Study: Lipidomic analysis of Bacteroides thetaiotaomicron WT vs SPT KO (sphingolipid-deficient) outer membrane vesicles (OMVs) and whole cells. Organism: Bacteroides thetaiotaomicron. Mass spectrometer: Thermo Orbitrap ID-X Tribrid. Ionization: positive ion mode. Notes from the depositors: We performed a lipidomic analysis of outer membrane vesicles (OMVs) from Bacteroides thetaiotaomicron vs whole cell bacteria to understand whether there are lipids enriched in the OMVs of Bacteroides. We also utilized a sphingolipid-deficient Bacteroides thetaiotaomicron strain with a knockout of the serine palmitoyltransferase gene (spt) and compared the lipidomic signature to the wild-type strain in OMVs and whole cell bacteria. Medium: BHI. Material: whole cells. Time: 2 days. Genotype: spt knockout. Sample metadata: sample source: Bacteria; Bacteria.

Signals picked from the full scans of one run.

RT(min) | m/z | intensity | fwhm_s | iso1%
7.93 | 578.409 | 1.0e5 | 5 | -
7.93 | 533.294 | 1.0e5 | 10 | -
7.94 | 663.479 | 2.2e5 | 3 | 19
7.94 | 580.463 | 6.1e4 | 2 | -
7.94 | 862.544 | 5.4e4 | 3 | -
7.94 | 456.864 | 5.3e4 | 11 | -
7.94 | 646.397 | 5.1e4 | 4 | -
7.94 | 922.340 | 7.0e4 | 6 | -
7.95 | 635.362 | 9.9e4 | 4 | 53
7.95 | 577.444 | 6.9e4 | 2 | -
7.96 | 886.368 | 1.4e5 | 5 | -
7.96 | 900.383 | 1.3e5 | 5 | -
7.96 | 902.357 | 7.2e4 | 2 | -
7.96 | 928.356 | 6.8e4 | 6 | -
7.96 | 759.418 | 6.8e4 | 4 | 107
7.96 | 653.318 | 6.7e4 | 4 | -
7.96 | 792.381 | 2.0e5 | 5 | -
7.96 | 1030.163 | 1.5e5 | 3 | 90
7.96 | 1061.150 | 1.3e5 | 3 | 98
7.96 | 874.384 | 1.0e5 | 4 | -
7.96 | 835.371 | 8.1e4 | 5 | -
7.96 | 1397.379 | 6.7e4 | 3 | -
7.96 | 795.390 | 6.6e4 | 3 | 89
7.96 | 808.892 | 6.0e4 | 2 | -
7.96 | 572.489 | 5.6e4 | 2 | -
7.97 | 751.418 | 1.8e5 | 5 | -
7.97 | 1358.899 | 1.1e5 | 6 | -
7.97 | 1058.142 | 1.0e5 | 3 | 190
7.97 | 892.385 | 8.7e4 | 5 | -
7.97 | 936.355 | 7.8e4 | 4 | -
7.97 | 779.418 | 7.4e4 | 2 | -
7.98 | 1351.892 | 2.4e5 | 2 | 124
7.98 | 773.401 | 1.4e5 | 5 | -
7.98 | 722.416 | 1.4e5 | 4 | 101
7.98 | 1045.645 | 1.3e5 | 3 | -
7.98 | 833.400 | 1.1e5 | 5 | -
7.98 | 386.691 | 1.1e5 | 4 | 51
7.98 | 761.396 | 1.0e5 | 3 | 51
7.98 | 798.398 | 9.5e4 | 4 | -
7.98 | 1361.878 | 9.5e4 | 3 | -
7.98 | 1022.673 | 9.3e4 | 5 | -
7.98 | 1079.637 | 9.3e4 | 3 | -
7.98 | 1353.897 | 8.8e4 | 4 | 123
7.98 | 777.405 | 7.0e4 | 3 | -
7.98 | 986.200 | 6.7e4 | 2 | -
7.98 | 1332.914 | 3.0e5 | 2 | 151
7.98 | 1359.874 | 2.8e5 | 3 | 92
7.98 | 1024.148 | 2.6e5 | 2 | 166
7.98 | 688.924 | 2.5e5 | 2 | -
7.98 | 1013.157 | 2.1e5 | 2 | 113
7.98 | 1310.935 | 1.9e5 | 2 | 128
7.98 | 756.912 | 1.8e5 | 4 | -
7.98 | 1378.359 | 1.8e5 | 2 | -
7.98 | 838.413 | 1.5e5 | 6 | 59
7.98 | 1008.182 | 1.5e5 | 2 | 115
7.98 | 740.402 | 1.4e5 | 2 | 85
7.98 | 1019.174 | 1.4e5 | 3 | 127
7.98 | 1394.871 | 1.3e5 | 2 | -
7.98 | 1325.425 | 1.3e5 | 3 | 129
7.98 | 763.920 | 1.3e5 | 4 | -
7.98 | 1378.863 | 1.2e5 | 2 | -
7.98 | 1285.928 | 1.2e5 | 3 | -
7.98 | 1336.415 | 1.1e5 | 3 | -
7.98 | 1397.878 | 9.8e4 | 2 | -
7.98 | 774.898 | 9.1e4 | 4 | -
7.98 | 793.384 | 9.0e4 | 3 | -
7.98 | 887.372 | 8.3e4 | 3 | -
7.98 | 901.388 | 5.7e4 | 4 | -
7.99 | 1318.917 | 3.2e5 | 2 | 155
7.99 | 1329.910 | 3.2e5 | 2 | 172
7.99 | 1027.156 | 3.1e5 | 3 | 133
7.99 | 1344.406 | 3.0e5 | 3 | 68
7.99 | 725.425 | 2.1e5 | 4 | 78
7.99 | 1348.881 | 2.0e5 | 2 | 146
7.99 | 1362.883 | 1.7e5 | 3 | 147
7.99 | 1355.396 | 1.6e5 | 3 | 116
7.99 | 860.369 | 1.6e5 | 5 | -
7.99 | 762.427 | 1.6e5 | 5 | -
7.99 | 363.688 | 1.5e5 | 4 | 37
7.99 | 1042.134 | 1.4e5 | 2 | 89
7.99 | 1078.695 | 1.4e5 | 3 | 143
7.99 | 1061.651 | 1.2e5 | 4 | -
7.99 | 1403.430 | 9.6e4 | 2 | 118
7.99 | 549.488 | 9.4e4 | 4 | -
7.99 | 614.535 | 9.2e4 | 6 | -
7.99 | 724.399 | 9.0e4 | 3 | -
7.99 | 997.692 | 9.0e4 | 2 | -
7.99 | 1347.406 | 8.2e4 | 3 | 154
7.99 | 684.458 | 7.4e4 | 3 | -
7.99 | 747.461 | 7.2e4 | 3 | -
7.99 | 1392.437 | 6.3e4 | 2 | 161
7.99 | 458.678 | 5.5e4 | 5 | -
8.00 | 633.481 | 2.9e5 | 4 | 27
8.00 | 832.396 | 2.7e5 | 5 | -
8.00 | 1338.392 | 2.1e5 | 3 | 189
8.00 | 1189.931 | 1.7e5 | 3 | 75
8.00 | 1348.409 | 1.4e5 | 2 | -
8.00 | 1011.681 | 1.4e5 | 3 | 111
8.00 | 1067.704 | 1.3e5 | 5 | 125
8.00 | 771.947 | 1.3e5 | 6 | -
8.00 | 1314.435 | 1.1e5 | 2 | 139
8.00 | 1089.687 | 1.1e5 | 2 | 125
8.00 | 434.882 | 1.1e5 | 12 | -
8.00 | 1097.668 | 1.0e5 | 4 | -
8.00 | 1080.139 | 1.0e5 | 3 | -
8.00 | 1023.175 | 9.2e4 | 4 | -
8.00 | 1415.423 | 8.9e4 | 2 | -
8.00 | 1079.135 | 8.7e4 | 2 | -
8.00 | 1046.145 | 7.9e4 | 2 | -
8.00 | 1418.426 | 6.7e4 | 3 | -
8.00 | 1086.678 | 5.7e4 | 3 | -
8.00 | 1000.691 | 2.1e5 | 4 | 108
8.00 | 989.701 | 1.9e5 | 5 | 116
8.00 | 1336.916 | 1.3e5 | 3 | 98
8.00 | 1170.886 | 1.2e5 | 3 | 87
8.00 | 826.544 | 1.1e5 | 4 | -
8.00 | 1490.952 | 7.6e4 | 5 | 104
8.00 | 1101.180 | 7.2e4 | 3 | -
8.00 | 1148.904 | 7.0e4 | 2 | -
8.00 | 1406.936 | 6.2e4 | 2 | 131
8.01 | 742.971 | 2.9e5 | 4 | 103
8.01 | 579.460 | 1.8e5 | 4 | -
8.01 | 782.938 | 1.4e5 | 4 | 83
8.01 | 1009.179 | 1.3e5 | 4 | -
8.01 | 1350.908 | 1.1e5 | 5 | 103
8.01 | 1074.212 | 9.6e4 | 4 | 99
8.01 | 754.965 | 8.5e4 | 4 | -
8.01 | 676.961 | 7.5e4 | 4 | -
8.01 | 522.597 | 7.3e4 | 3 | -
8.01 | 1054.159 | 6.1e4 | 2 | -
8.02 | 1468.968 | 2.2e5 | 4 | 94
8.02 | 1484.934 | 1.1e5 | 3 | 84
8.02 | 574.504 | 1.1e5 | 3 | -
8.02 | 772.449 | 1.1e5 | 3 | -
8.02 | 1141.727 | 5.9e4 | 2 | -
8.02 | 1329.430 | 5.9e4 | 3 | -
8.02 | 1163.708 | 5.7e4 | 3 | -
8.02 | 1312.958 | 3.2e5 | 4 | 88
8.02 | 1161.921 | 3.1e5 | 2 | 77
8.02 | 683.940 | 2.9e5 | 5 | 67
8.02 | 841.482 | 2.1e5 | 4 | 50
8.02 | 675.957 | 2.0e5 | 5 | 83
8.02 | 1328.927 | 2.0e5 | 4 | 76
8.02 | 753.961 | 1.7e5 | 4 | 68
8.02 | 704.934 | 1.5e5 | 6 | -
8.02 | 965.422 | 1.4e5 | 5 | -
8.02 | 1455.047 | 1.3e5 | 2 | 85
8.02 | 816.492 | 1.2e5 | 3 | 76
8.02 | 294.243 | 1.0e5 | 3 | -
8.02 | 1202.947 | 8.6e4 | 2 | -
8.02 | 1325.976 | 6.5e4 | 4 | -
8.02 | 764.953 | 6.4e4 | 2 | -
8.03 | 699.563 | 3.0e5 | 2 | 41
8.03 | 1319.960 | 3.0e5 | 3 | 98
8.03 | 536.467 | 2.7e5 | 3 | 27
8.03 | 1475.968 | 2.1e5 | 3 | 94
8.03 | 1438.021 | 2.1e5 | 2 | 85
8.03 | 757.461 | 1.9e5 | 2 | 76
8.03 | 660.484 | 1.9e5 | 2 | 64
8.03 | 1460.002 | 1.8e5 | 2 | 78
8.03 | 557.489 | 1.4e5 | 3 | -
8.03 | 904.456 | 1.4e5 | 4 | -
8.03 | 823.431 | 1.4e5 | 7 | -
8.03 | 738.488 | 1.3e5 | 3 | 92
8.03 | 679.959 | 1.2e5 | 3 | -
8.03 | 1082.197 | 1.1e5 | 3 | 89
8.03 | 1074.714 | 1.1e5 | 3 | 90
8.03 | 917.467 | 1.0e5 | 4 | 57
8.03 | 1335.943 | 9.8e4 | 3 | -
8.03 | 1015.183 | 9.7e4 | 3 | 134
8.03 | 778.455 | 9.3e4 | 3 | -
8.03 | 1004.192 | 9.3e4 | 2 | 92
8.03 | 979.438 | 9.0e4 | 4 | -
8.03 | 1093.187 | 8.6e4 | 3 | 108
8.03 | 1351.413 | 8.1e4 | 3 | 143
8.03 | 1018.692 | 8.0e4 | 2 | -
8.03 | 1413.939 | 7.7e4 | 2 | -
8.03 | 1007.199 | 7.6e4 | 2 | 129
8.03 | 706.502 | 7.0e4 | 4 | -
8.03 | 718.436 | 6.6e4 | 3 | -
8.03 | 1429.914 | 6.4e4 | 3 | -
8.03 | 837.444 | 6.3e4 | 3 | -
8.03 | 1023.678 | 6.2e4 | 4 | -
8.03 | 1096.697 | 5.9e4 | 2 | -
8.03 | 1156.218 | 5.8e4 | 2 | -
8.03 | 1063.223 | 5.4e4 | 2 | 166
8.03 | 1399.950 | 4.9e4 | 2 | -
8.04 | 257.211 | 2.1e5 | 3 | -
8.04 | 761.460 | 1.7e5 | 5 | 44
8.04 | 1085.203 | 1.0e5 | 3 | 72
8.04 | 1341.943 | 8.5e4 | 2 | -
8.04 | 1088.703 | 8.1e4 | 3 | 96
8.04 | 1498.954 | 7.8e4 | 3 | -
8.04 | 838.975 | 7.1e4 | 3 | -
8.04 | 891.419 | 7.0e4 | 5 | -
8.04 | 1137.244 | 6.0e4 | 2 | -
8.04 | 1343.427 | 5.8e4 | 2 | -
8.04 | 739.478 | 5.6e4 | 5 | -
8.04 | 895.485 | 5.1e4 | 3 | -
8.04 | 809.415 | 2.3e5 | 6 | 50
8.04 | 1356.924 | 9.3e4 | 3 | 63
8.04 | 752.428 | 8.5e4 | 4 | -
8.04 | 827.482 | 7.8e4 | 3 | -
8.04 | 700.452 | 6.8e4 | 3 | 70
8.04 | 835.967 | 6.6e4 | 4 | -
8.04 | 1094.189 | 6.0e4 | 4 | -
8.04 | 971.440 | 5.6e4 | 4 | 95
8.05 | 903.452 | 2.6e5 | 5 | -
8.05 | 815.432 | 1.6e5 | 6 | 36
8.05 | 705.436 | 1.2e5 | 4 | -
8.05 | 824.434 | 8.1e4 | 6 | -
8.05 | 753.462 | 6.6e4 | 7 | -
8.05 | 865.419 | 5.0e4 | 5 | -
8.06 | 493.425 | 8.9e4 | 5 | -
8.06 | 700.492 | 8.2e4 | 3 | 44
8.06 | 826.406 | 5.8e4 | 4 | -
8.06 | 533.418 | 2.5e5 | 3 | 28
8.06 | 243.196 | 1.7e5 | 3 | -
8.06 | 851.404 | 6.5e4 | 6 | 54
8.06 | 580.463 | 5.6e4 | 3 | -
8.06 | 877.403 | 5.3e4 | 7 | -
8.07 | 1031.847 | 6.9e4 | 3 | -
8.07 | 552.462 | 5.9e4 | 4 | -
8.08 | 939.726 | 3.2e5 | 4 | 73
8.08 | 829.448 | 8.5e4 | 6 | -
8.08 | 764.435 | 6.8e4 | 6 | -
8.08 | 708.517 | 5.9e4 | 7 | -
8.08 | 524.427 | 5.7e4 | 3 | -
8.08 | 620.465 | 5.7e4 | 3 | -
8.09 | 578.478 | 7.0e4 | 4 | -
8.10 | 583.434 | 2.1e5 | 4 | 43
8.10 | 744.479 | 1.1e5 | 4 | 47
8.10 | 350.893 | 5.0e4 | 8 | -
8.10 | 760.444 | 1.3e5 | 4 | 20
8.10 | 584.489 | 1.2e5 | 3 | 38
8.10 | 782.426 | 6.3e4 | 7 | 35
8.11 | 688.491 | 1.5e5 | 3 | 40
8.11 | 332.892 | 1.1e5 | 9 | -
8.11 | 406.896 | 8.3e4 | 7 | -
8.11 | 685.625 | 6.0e4 | 2 | 41
8.11 | 426.879 | 5.5e4 | 8 | -
8.11 | 296.921 | 1.6e5 | 10 | -
8.11 | 457.272 | 1.3e5 | 8 | 32
8.11 | 324.893 | 1.1e5 | 9 | -
8.11 | 282.905 | 9.5e4 | 10 | -
8.11 | 256.906 | 9.0e4 | 9 | -
8.11 | 456.317 | 8.0e4 | 8 | -
8.11 | 234.950 | 5.9e4 | 9 | -
8.12 | 400.879 | 1.4e5 | 9 | -
8.12 | 338.909 | 1.2e5 | 9 | -
8.12 | 386.864 | 1.1e5 | 9 | -
8.12 | 443.281 | 8.7e4 | 7 | 20
8.12 | 454.851 | 7.6e4 | 8 | -
8.12 | 358.891 | 7.3e4 | 9 | -
8.12 | 302.938 | 7.2e4 | 8 | -
8.12 | 428.852 | 6.4e4 | 8 | -
8.12 | 260.959 | 5.9e4 | 9 | -
8.12 | 440.894 | 5.1e4 | 8 | -
8.13 | 282.204 | 1.3e5 | 9 | 18
8.13 | 454.867 | 1.1e5 | 9 | -
8.13 | 288.922 | 8.6e4 | 9 | -
8.13 | 414.895 | 8.3e4 | 9 | -
8.13 | 482.882 | 7.6e4 | 7 | -
8.13 | 450.873 | 7.5e4 | 8 | -
8.13 | 318.876 | 7.2e4 | 9 | -
8.13 | 455.313 | 2.7e5 | 8 | -
8.13 | 310.936 | 1.1e5 | 10 | -
8.13 | 468.867 | 1.0e5 | 9 | -
8.13 | 859.606 | 9.5e4 | 5 | 56
8.13 | 619.491 | 9.4e4 | 6 | 42
8.13 | 246.944 | 7.1e4 | 9 | -
8.13 | 442.868 | 6.6e4 | 7 | -
8.13 | 469.329 | 6.2e4 | 7 | -
8.13 | 352.925 | 6.0e4 | 9 | -
8.13 | 474.884 | 6.0e4 | 6 | -
8.13 | 392.881 | 6.0e4 | 8 | -
8.13 | 346.908 | 5.7e4 | 8 | -
8.13 | 456.864 | 5.0e4 | 7 | -
8.14 | 452.870 | 1.4e5 | 8 | -
8.14 | 270.921 | 1.2e5 | 9 | -
8.14 | 364.908 | 7.1e4 | 9 | -
8.14 | 378.924 | 5.3e4 | 9 | -
8.14 | 533.294 | 5.2e4 | 8 | -
8.15 | 664.523 | 6.5e4 | 2 | -
8.15 | 776.232 | 1.6e5 | 3 | 67
8.15 | 593.475 | 1.1e5 | 4 | 48
8.15 | 659.288 | 5.6e4 | 7 | -
8.16 | 914.399 | 1.1e5 | 7 | -
8.16 | 730.547 | 6.6e4 | 4 | -
8.16 | 671.974 | 6.0e4 | 4 | -
8.16 | 1004.342 | 4.9e4 | 4 | -
8.16 | 943.375 | 4.7e4 | 4 | -
8.17 | 900.384 | 1.1e5 | 11 | -
8.17 | 936.355 | 8.0e4 | 4 | -
8.17 | 950.370 | 7.4e4 | 4 | -
8.17 | 852.560 | 7.2e4 | 3 | -
8.17 | 910.356 | 4.8e4 | 3 | -
8.17 | 787.416 | 1.2e5 | 6 | 52
8.17 | 776.443 | 1.2e5 | 10 | -
8.17 | 839.417 | 1.1e5 | 7 | -
8.17 | 956.387 | 5.5e4 | 4 | -
8.17 | 916.373 | 5.4e4 | 5 | -
8.17 | 778.922 | 5.1e4 | 2 | -
8.19 | 677.495 | 2.6e5 | 6 | 20
8.19 | 681.578 | 1.3e5 | 3 | 50
8.19 | 942.372 | 7.7e4 | 4 | -
8.19 | 1116.671 | 4.9e4 | 2 | -
8.19 | 852.429 | 1.4e5 | 6 | -
8.19 | 906.401 | 7.9e4 | 4 | 46
8.19 | 660.413 | 7.3e4 | 2 | -
8.19 | 849.387 | 5.8e4 | 4 | -
8.19 | 795.419 | 4.8e4 | 3 | -
8.20 | 592.425 | 1.6e5 | 3 | 38
8.20 | 874.385 | 1.4e5 | 6 | 51
8.20 | 876.560 | 7.9e4 | 2 | -
8.20 | 393.699 | 7.8e4 | 9 | -
8.20 | 698.474 | 7.0e4 | 3 | -
8.21 | 838.413 | 2.8e5 | 10 | -
8.21 | 785.445 | 1.4e5 | 7 | -
8.21 | 765.434 | 1.2e5 | 10 | -
8.21 | 1082.675 | 1.0e5 | 3 | 83
8.21 | 642.541 | 1.0e5 | 2 | -
8.21 | 612.531 | 7.6e4 | 2 | -
8.21 | 901.387 | 6.7e4 | 3 | -
8.21 | 778.420 | 5.4e4 | 4 | -
8.21 | 312.253 | 5.3e4 | 3 | -
8.21 | 705.447 | 2.8e5 | 4 | 93
8.21 | 1380.423 | 2.0e5 | 2 | 48
8.21 | 846.412 | 1.8e5 | 7 | 47
8.21 | 1387.906 | 1.8e5 | 3 | 87
8.21 | 806.397 | 1.6e5 | 10 | 43
8.21 | 1383.424 | 1.6e5 | 2 | 119
8.21 | 1380.929 | 1.4e5 | 3 | -
8.21 | 1034.180 | 1.4e5 | 2 | 73
8.21 | 1288.999 | 1.0e5 | 2 | -
8.21 | 1239.944 | 9.2e4 | 2 | 81
8.21 | 1029.205 | 9.0e4 | 3 | -
8.21 | 1422.902 | 7.1e4 | 3 | -
8.21 | 768.480 | 7.0e4 | 5 | -
8.21 | 1051.690 | 6.9e4 | 2 | -
8.21 | 1425.908 | 6.7e4 | 5 | -
8.21 | 746.449 | 6.5e4 | 3 | -
8.21 | 1113.661 | 6.4e4 | 3 | -
8.21 | 1406.392 | 6.1e4 | 2 | -
8.21 | 458.348 | 6.0e4 | 18 | -
8.21 | 840.560 | 5.4e4 | 4 | -
8.22 | 689.973 | 3.0e5 | 4 | 86
8.22 | 1350.460 | 2.8e5 | 2 | 57
8.22 | 1393.921 | 2.8e5 | 4 | 70
8.22 | 1037.188 | 2.4e5 | 3 | 100
8.22 | 1048.180 | 2.4e5 | 2 | 97
8.22 | 1366.424 | 2.1e5 | 3 | 117
8.22 | 1353.458 | 1.9e5 | 3 | 156
8.22 | 739.441 | 1.8e5 | 4 | 50
8.22 | 1377.416 | 1.6e5 | 3 | 105
8.22 | 370.696 | 1.6e5 | 5 | -
8.22 | 1388.406 | 1.5e5 | 2 | 107
8.22 | 756.986 | 1.4e5 | 3 | 111
8.22 | 736.432 | 1.3e5 | 3 | 65
8.22 | 1045.171 | 1.3e5 | 3 | 142
8.22 | 542.478 | 1.2e5 | 6 | -
8.22 | 1226.023 | 1.0e5 | 2 | 104
8.22 | 1079.668 | 1.0e5 | 4 | 68
8.22 | 1390.913 | 8.3e4 | 3 | 135
8.22 | 960.702 | 7.8e4 | 2 | -
8.22 | 1066.668 | 7.7e4 | 3 | -
8.22 | 1428.918 | 7.7e4 | 3 | -
8.22 | 1063.658 | 7.3e4 | 3 | -
8.22 | 738.415 | 7.1e4 | 7 | -
8.22 | 1089.907 | 6.3e4 | 2 | -
8.22 | 356.352 | 6.0e4 | 27 | -
8.22 | 853.433 | 5.3e4 | 10 | -
8.22 | 563.503 | 5.1e4 | 5 | -
8.23 | 1021.715 | 3.2e5 | 2 | 116
8.23 | 1365.922 | 3.1e5 | 2 | 78
8.23 | 722.544 | 2.9e5 | 3 | 36
8.23 | 1369.433 | 2.8e5 | 2 | 46
8.23 | 1041.191 | 2.3e5 | 3 | 93
8.23 | 1357.463 | 1.9e5 | 3 | 143
8.23 | 1372.435 | 1.9e5 | 3 | 247
8.23 | 1313.960 | 1.8e5 | 3 | 63
8.23 | 1346.949 | 1.6e5 | 3 | 231
8.23 | 1364.447 | 1.6e5 | 3 | 135
8.23 | 1230.978 | 1.6e5 | 2 | 105
8.23 | 775.476 | 1.5e5 | 7 | -
8.23 | 702.940 | 1.2e5 | 5 | -
8.23 | 772.951 | 1.2e5 | 3 | -
8.23 | 1198.918 | 1.1e5 | 5 | -
8.23 | 754.920 | 1.1e5 | 3 | -
8.23 | 1088.903 | 1.1e5 | 2 | 103
8.23 | 1360.951 | 1.0e5 | 3 | 213
8.23 | 1496.999 | 9.5e4 | 3 | 116
8.23 | 1304.994 | 8.6e4 | 3 | 86
8.23 | 777.434 | 7.1e4 | 3 | 153
8.23 | 796.954 | 7.0e4 | 6 | 93
8.23 | 526.431 | 6.7e4 | 5 | -
8.23 | 1083.176 | 6.5e4 | 7 | 133
8.23 | 700.963 | 6.4e4 | 5 | -
8.23 | 1176.935 | 5.4e4 | 2 | -
8.23 | 1356.958 | 3.1e5 | 3 | 88
